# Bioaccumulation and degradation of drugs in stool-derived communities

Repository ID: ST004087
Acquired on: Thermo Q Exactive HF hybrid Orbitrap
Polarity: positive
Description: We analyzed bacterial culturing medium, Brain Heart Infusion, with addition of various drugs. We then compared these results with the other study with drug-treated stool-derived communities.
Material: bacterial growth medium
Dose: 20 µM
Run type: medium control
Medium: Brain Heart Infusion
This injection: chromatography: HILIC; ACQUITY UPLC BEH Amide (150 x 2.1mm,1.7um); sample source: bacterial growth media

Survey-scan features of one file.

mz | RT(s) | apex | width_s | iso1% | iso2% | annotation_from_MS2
144.9822 | 20 | 1.9e8 | 1 | 4 | 45 |
214.0898 | 20 | 1.1e8 | 2 | 10 | 4 |
287.8890 | 20 | 3.3e7 | 2 | 6 | 9 |
113.9640 | 20 | 2.9e7 | 2 | 2 | 2 |
114.0916 | 20 | 1.8e7 | 1 | 5 | - |
103.9559 | 20 | 1.5e7 | 1 | - | - |
121.9664 | 20 | 1.2e7 | 1 | - | - |
102.1281 | 20 | 9.3e6 | 3 | - | - | C6H16N+
105.9541 | 20 | 6.6e6 | 1 | - | - |
139.9634 | 20 | 6.4e6 | 2 | 3 | - |
123.9646 | 20 | 5.4e6 | 1 | - | - |
159.9693 | 21 | 2.2e7 | 2 | 4 | 6 |
328.9156 | 21 | 2.1e7 | 3 | - | - |
305.8996 | 21 | 1.4e7 | 2 | 8 | 8 |
163.1330 | 21 | 7.9e6 | 13 | 9 | - |
186.9811 | 21 | 7.1e6 | 6 | 5 | 14 |
182.9853 | 21 | 1.2e8 | 7 | 4 | 15 |
198.1854 | 21 | 8.2e6 | 17 | - | - |
180.9899 | 21 | 7.5e6 | 6 | 6 | 13 |
139.9880 | 21 | 5.8e6 | 6 | 4 | 39 |
196.1698 | 22 | 2.0e7 | 118 | 13 | - | C12H22NO+
589.3973 | 22 | 1.7e7 | 2 | 39 | 10 | C33H57N4OS2+
132.1021 | 22 | 1.3e7 | 2 | - | - |
138.9954 | 22 | 1.1e7 | 7 | 4 | 25 |
385.2457 | 22 | 5.0e7 | 2 | 20 | 8 | C19H37N4S2+
569.4063 | 23 | 5.2e6 | 2 | 41 | - |
339.2295 | 23 | 6.5e6 | 2 | - | - |
73.5416 | 23 | 5.7e6 | 1 | - | - |
294.1714 | 24 | 1.6e9 | 2 | 18 | 1 |
587.3359 | 24 | 2.9e7 | 2 | 39 | 6 |
225.1387 | 24 | 2.7e7 | 2 | 15 | - | C15H17N2+
73.5420 | 24 | 1.8e7 | 2 | - | - |
73.5433 | 24 | 1.3e7 | 2 | - | - |
435.1229 | 24 | 1.2e7 | 2 | 27 | 18 |
266.1653 | 24 | 8.2e6 | 2 | 22 | - | C17H20N3+
394.0963 | 24 | 8.2e6 | 2 | 24 | - |
211.0868 | 24 | 4.8e6 | 2 | - | - |
137.1075 | 25 | 1.9e7 | 2 | - | - | C8H13N2+
199.1127 | 25 | 1.3e7 | 2 | - | - |
390.3217 | 25 | 6.4e6 | 2 | - | - |
432.2383 | 25 | 2.0e7 | 2 | 27 | - |
415.2118 | 25 | 8.9e6 | 2 | - | - |
362.2903 | 25 | 5.9e6 | 2 | - | - |
149.1174 | 25 | 5.4e6 | 1 | - | - |
109.0764 | 25 | 9.7e7 | 2 | 6 | - | C6H9N2+
123.0919 | 25 | 2.0e7 | 2 | 8 | - | C7H11N2+
98.5124 | 25 | 1.7e7 | 2 | - | - |
461.2949 | 25 | 9.5e6 | 2 | 26 | - |
193.1701 | 25 | 5.4e6 | 1 | - | - |
211.1443 | 26 | 1.2e8 | 2 | 11 | - |
110.0204 | 26 | 2.7e7 | 2 | - | - |
121.0684 | 26 | 2.4e7 | 2 | 5 | 4 | C5H13OS+
328.9157 | 26 | 1.9e7 | 2 | 11 | 13 |
352.0958 | 26 | 1.3e7 | 2 | 16 | - |
102.1281 | 26 | 9.8e6 | 3 | 5 | - | C6H16N+
287.8890 | 26 | 9.5e6 | 2 | 8 | 10 |
265.0974 | 26 | 7.2e6 | 2 | 19 | - |
111.0920 | 26 | 7.1e6 | 2 | 5 | - |
84.0813 | 26 | 6.6e6 | 1 | - | - |
167.1181 | 26 | 6.6e6 | 3 | 9 | - |
60.0450 | 26 | 6.4e6 | 8 | - | - |
180.1021 | 26 | 6.0e6 | 2 | 13 | - |
245.1287 | 26 | 8.1e7 | 2 | 14 | 1 |
197.1287 | 26 | 4.8e7 | 3 | 10 | - |
345.0536 | 26 | 9.9e6 | 2 | 15 | - |
156.1021 | 26 | 8.8e6 | 3 | 10 | - |
144.0479 | 26 | 7.1e6 | 5 | 7 | 5 |
329.0255 | 26 | 4.7e6 | 3 | 13 | - |
229.1008 | 27 | 2.4e7 | 5 | 10 | 4 | C10H17N2O2S+
152.0708 | 27 | 9.5e6 | 3 | 9 | - | C8H10NO2+
105.0372 | 27 | 9.5e6 | 3 | 7 | - |
165.1024 | 27 | 1.4e7 | 3 | 9 | - | C9H13N2O+
153.1024 | 27 | 1.3e7 | 6 | 8 | - | C8H13N2O+
114.0916 | 27 | 4.8e6 | 6 | - | - |
142.0864 | 28 | 1.1e7 | 7 | 8 | - |
338.0800 | 28 | 6.1e6 | 6 | 17 | - |
96.0448 | 28 | 6.7e6 | 2 | 5 | - |
105.0372 | 29 | 6.7e6 | 2 | - | - |
125.0712 | 30 | 5.1e6 | 9 | - | - | C6H9N2O+
241.1549 | 30 | 1.2e7 | 4 | 13 | - | C12H21N2O3+
141.9588 | 31 | 1.1e7 | 4 | - | - |
202.1440 | 31 | 6.9e6 | 2 | 10 | - | C10H20NO3+
96.0448 | 31 | 4.8e6 | 4 | - | - |
93.0373 | 31 | 2.3e7 | 2 | 3 | 5 |
139.0867 | 32 | 3.6e7 | 5 | 7 | - | C7H11N2O+
195.1130 | 32 | 1.2e7 | 4 | 10 | - | C10H15N2O2+
309.0872 | 32 | 5.4e6 | 2 | 15 | - |
430.2010 | 32 | 1.4e7 | 2 | 23 | 3 | C19H32N3O6S+
227.1392 | 32 | 8.5e6 | 4 | 13 | - | C11H19N2O3+
181.0973 | 32 | 5.5e6 | 4 | 11 | - | C9H13N2O2+
86.0605 | 32 | 2.2e7 | 2 | 4 | - | C4H8NO+
132.1021 | 32 | 1.5e7 | 17 | - | - |
114.0552 | 32 | 7.7e6 | 3 | 6 | - | C5H8NO2+
384.2131 | 33 | 5.2e6 | 4 | 16 | - | C18H30N3O6+
79.0216 | 33 | 8.3e8 | 2 | 6 | - |
100.0760 | 33 | 1.1e8 | 3 | 5 | - |
219.9727 | 33 | 5.4e7 | 2 | 4 | 7 |
178.9461 | 33 | 1.9e7 | 3 | - | - |
261.1236 | 33 | 1.3e7 | 2 | 15 | - | cyclo(tyrosyl-prolyl), C14H16N2O3 [M+H]+
118.0865 | 33 | 8.9e6 | 84 | - | - |
